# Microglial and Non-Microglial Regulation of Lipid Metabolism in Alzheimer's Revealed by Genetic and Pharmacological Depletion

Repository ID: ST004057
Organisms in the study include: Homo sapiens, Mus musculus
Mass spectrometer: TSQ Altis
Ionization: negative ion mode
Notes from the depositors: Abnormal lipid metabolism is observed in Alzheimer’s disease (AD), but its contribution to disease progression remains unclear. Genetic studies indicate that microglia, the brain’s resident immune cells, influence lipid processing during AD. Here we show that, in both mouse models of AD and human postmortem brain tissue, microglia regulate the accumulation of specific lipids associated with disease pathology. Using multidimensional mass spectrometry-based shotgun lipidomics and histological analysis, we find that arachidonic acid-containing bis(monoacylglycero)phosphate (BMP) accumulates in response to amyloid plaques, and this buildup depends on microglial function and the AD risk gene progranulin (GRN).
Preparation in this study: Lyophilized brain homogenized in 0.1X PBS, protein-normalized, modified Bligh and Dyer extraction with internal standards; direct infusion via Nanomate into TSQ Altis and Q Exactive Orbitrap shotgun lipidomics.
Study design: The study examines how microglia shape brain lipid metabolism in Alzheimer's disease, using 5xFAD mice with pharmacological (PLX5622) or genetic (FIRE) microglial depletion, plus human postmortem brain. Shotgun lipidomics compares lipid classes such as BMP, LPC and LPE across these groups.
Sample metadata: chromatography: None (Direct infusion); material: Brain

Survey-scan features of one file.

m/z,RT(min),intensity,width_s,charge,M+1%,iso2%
880.7,0.64,6.0e4,7,-,-,-
969.6,0.64,4.8e4,7,-,-,-
920.6,0.65,1.1e5,6,-,-,-
910.8,0.65,8.6e4,30,-,-,-
978.8,0.65,6.1e4,15,-,-,-
992.0,0.65,5.2e4,13,-,-,-
996.5,0.65,5.0e4,17,-,-,-
982.0,0.65,4.9e4,5,-,-,-
860.3,0.67,9.6e4,6,-,-,-
830.3,0.67,8.4e4,7,-,-,-
732.2,0.67,8.1e4,12,-,-,-
640.3,0.67,7.5e4,10,-,-,-
651.0,0.67,7.4e4,23,-,-,-
635.3,0.67,7.0e4,6,-,-,-
899.7,0.67,6.7e4,12,-,-,-
961.2,0.67,5.9e4,16,-,-,-
935.6,0.67,5.8e4,11,-,-,-
786.7,0.68,1.6e5,14,-,-,-
839.7,0.68,9.3e4,11,-,-,-
804.3,0.68,9.2e4,20,-,-,-
882.2,0.68,8.5e4,8,-,-,-
670.9,0.68,8.2e4,15,-,-,-
667.9,0.68,8.0e4,15,-,-,-
732.8,0.68,7.7e4,22,-,-,-
715.0,0.68,7.3e4,10,-,-,-
712.4,0.68,7.2e4,6,-,-,-
832.0,0.68,6.8e4,11,-,-,-
641.4,0.68,6.7e4,12,-,-,-
972.4,0.68,6.7e4,6,-,-,-
629.4,0.68,6.6e4,9,-,-,-
875.8,0.68,6.4e4,16,-,-,-
665.3,0.68,6.3e4,18,-,-,-
904.7,0.68,6.0e4,9,-,-,-
669.4,0.68,5.8e4,12,-,-,-
778.6,0.69,1.7e5,14,-,-,-
840.3,0.69,1.2e5,8,-,-,-
797.5,0.69,1.0e5,28,-,-,-
659.7,0.69,9.5e4,13,-,-,-
878.5,0.69,9.4e4,15,-,-,-
914.1,0.69,9.2e4,6,-,-,-
817.6,0.69,9.0e4,11,-,-,-
784.2,0.69,8.5e4,14,-,-,-
894.9,0.69,8.5e4,11,-,-,-
802.4,0.69,8.4e4,22,-,-,-
916.5,0.69,8.2e4,9,-,-,-
976.1,0.69,7.1e4,18,-,-,-
800.9,0.69,6.9e4,30,-,-,-
682.3,0.69,6.7e4,14,-,-,-
970.9,0.69,5.8e4,5,-,-,-
998.9,0.69,5.1e4,8,-,-,-
789.2,0.71,1.1e5,8,-,-,-
823.6,0.71,1.1e5,42,-,-,-
672.6,0.71,9.4e4,18,-,-,-
884.2,0.71,8.1e4,10,-,-,-
617.6,0.71,8.0e4,7,-,-,-
702.8,0.71,7.7e4,18,-,-,-
988.0,0.71,7.4e4,10,-,-,-
618.6,0.71,7.1e4,3,-,-,-
705.3,0.71,6.7e4,9,-,-,-
783.2,0.71,6.4e4,10,-,-,-
638.3,0.71,5.9e4,14,-,-,-
945.5,0.71,5.7e4,3,-,-,-
727.1,0.72,1.2e5,12,-,-,-
751.0,0.72,1.1e5,6,-,-,-
842.1,0.72,1.0e5,6,-,-,-
701.3,0.72,9.9e4,11,-,-,-
609.4,0.72,9.1e4,6,-,-,-
741.1,0.72,7.8e4,3,-,-,-
918.9,0.72,7.5e4,16,-,-,-
715.9,0.72,7.3e4,15,-,-,-
949.9,0.72,6.7e4,10,-,-,-
662.5,0.72,6.6e4,5,-,-,-
869.1,0.72,6.6e4,6,-,-,-
652.2,0.72,6.2e4,6,-,-,-
855.6,0.72,5.2e4,6,-,-,-
891.4,0.72,4.7e4,6,-,-,-
648.6,0.72,3.9e4,4,-,-,-
622.1,0.73,8.2e4,10,-,-,-
981.5,0.73,8.1e4,5,-,-,-
764.9,0.73,7.7e4,3,-,-,-
660.2,0.73,7.1e4,11,-,-,-
951.6,0.73,7.1e4,19,-,-,-
903.5,0.73,7.0e4,11,-,-,-
969.9,0.73,6.7e4,10,-,-,-
873.3,0.73,6.6e4,12,-,-,-
634.0,0.73,6.2e4,10,-,-,-
620.4,0.73,5.4e4,4,-,-,-
952.5,0.75,1.2e5,9,-,-,-
674.3,0.75,1.0e5,5,-,-,-
664.8,0.75,8.8e4,30,-,-,-
852.3,0.75,8.3e4,22,-,-,-
848.0,0.75,8.2e4,11,-,-,-
880.2,0.75,8.1e4,12,-,-,-
707.0,0.75,7.9e4,10,-,-,-
609.9,0.75,6.2e4,22,-,-,-
698.2,0.75,6.0e4,10,-,-,-
977.3,0.75,5.2e4,12,-,-,-
946.1,0.75,5.1e4,6,-,-,-
997.8,0.75,4.4e4,11,-,-,-
810.1,0.76,8.8e4,10,-,-,-
858.5,0.76,8.7e4,17,-,-,-
733.3,0.76,8.5e4,18,-,-,-
864.9,0.76,8.3e4,14,-,-,-
747.1,0.76,7.3e4,9,-,-,-
664.1,0.76,6.9e4,16,-,-,-
941.2,0.76,5.9e4,26,-,-,-
719.8,0.76,5.6e4,7,-,-,-
994.2,0.76,5.6e4,9,-,-,-
706.2,0.76,5.5e4,10,-,-,-
983.3,0.76,5.3e4,6,-,-,-
948.0,0.76,4.0e4,10,-,-,-
821.4,0.78,1.1e5,20,-,-,-
688.9,0.78,9.7e4,10,-,-,-
854.7,0.78,8.4e4,9,-,-,-
857.7,0.78,7.9e4,9,-,-,-
934.5,0.78,7.7e4,18,-,-,-
703.7,0.78,7.5e4,22,-,-,-
897.5,0.78,7.4e4,8,-,-,-
715.3,0.78,5.6e4,11,-,-,-
917.1,0.78,5.4e4,4,-,-,-
684.3,0.79,1.1e5,19,-,-,-
846.1,0.79,1.1e5,4,-,-,-
668.2,0.79,8.6e4,9,-,-,-
783.8,0.79,7.6e4,5,-,-,-
930.7,0.79,7.5e4,7,-,-,-
998.3,0.79,6.4e4,17,-,-,-
933.5,0.79,6.3e4,6,-,-,-
740.0,0.79,5.6e4,5,-,-,-
892.1,0.79,5.5e4,8,-,-,-
988.4,0.79,5.0e4,5,-,-,-
700.7,0.80,1.1e5,13,-,-,-
773.8,0.80,1.1e5,9,-,-,-
635.8,0.80,6.9e4,13,-,-,-
692.0,0.80,6.7e4,10,-,-,-
951.0,0.80,6.5e4,20,-,-,-
828.3,0.80,5.1e4,7,-,-,-
726.0,0.82,1.2e5,4,-,-,-
743.3,0.82,1.1e5,19,-,-,-
776.8,0.82,9.8e4,10,-,-,-
729.6,0.82,9.4e4,15,-,-,-
760.1,0.82,9.1e4,10,-,-,-
879.0,0.82,7.3e4,5,-,-,-
711.8,0.82,7.1e4,9,-,-,-
630.1,0.82,6.8e4,10,-,-,-
674.6,0.82,5.7e4,3,-,-,-
966.6,0.82,5.7e4,19,-,-,-
973.5,0.82,5.4e4,9,-,-,-
703.3,0.83,1.0e5,4,-,-,-
694.8,0.83,9.1e4,6,-,-,-
696.8,0.83,8.7e4,9,-,-,-
706.6,0.83,8.5e4,6,-,-,-
823.2,0.83,8.3e4,5,-,-,-
675.9,0.83,7.9e4,16,-,-,-
649.4,0.83,7.3e4,15,-,-,-
883.0,0.83,7.0e4,9,-,-,-
615.9,0.83,6.7e4,5,-,-,-
663.5,0.83,6.5e4,7,-,-,-
734.5,0.83,6.1e4,6,-,-,-
956.4,0.83,6.0e4,11,-,-,-
605.2,0.83,5.9e4,10,-,-,-
955.3,0.83,5.7e4,14,-,-,-
929.2,0.83,5.1e4,11,-,-,-
975.3,0.83,5.1e4,17,-,-,-
898.3,0.84,9.3e4,11,-,-,-
643.3,0.84,8.2e4,8,-,-,-
621.1,0.84,8.1e4,6,-,-,-
662.9,0.84,7.9e4,10,-,-,-
882.1,0.84,6.5e4,7,-,-,-
631.9,0.84,6.4e4,6,-,-,-
932.3,0.84,5.6e4,6,-,-,-
948.4,0.84,5.4e4,10,-,-,-
639.1,0.86,7.7e4,13,-,-,-
991.2,0.86,7.1e4,10,-,-,-
614.7,0.86,7.1e4,16,-,-,-
905.2,0.86,6.7e4,6,-,-,-
764.0,0.87,9.7e4,8,-,-,-
754.1,0.87,9.2e4,10,-,-,-
759.4,0.87,8.2e4,17,-,-,-
693.9,0.87,8.1e4,8,-,-,-
970.3,0.87,5.9e4,6,-,-,-
738.6,0.88,1.2e5,3,-,-,-
797.1,0.88,9.9e4,5,-,-,-
954.2,0.88,7.6e4,15,-,-,-
719.7,0.88,5.3e4,5,-,-,-
904.6,0.90,8.4e4,9,-,-,-
669.1,0.90,7.2e4,12,-,-,-
779.8,0.91,1.4e5,4,-,-,-
807.1,0.91,9.7e4,10,-,-,-
783.4,0.91,7.9e4,7,-,-,-
998.6,0.91,5.6e4,5,-,-,-
787.3,0.92,9.9e4,11,-,-,-
697.1,0.92,8.2e4,11,-,-,-
691.6,0.92,6.9e4,8,-,-,-
661.7,0.92,6.1e4,8,-,-,-
883.7,0.95,7.4e4,9,-,-,-
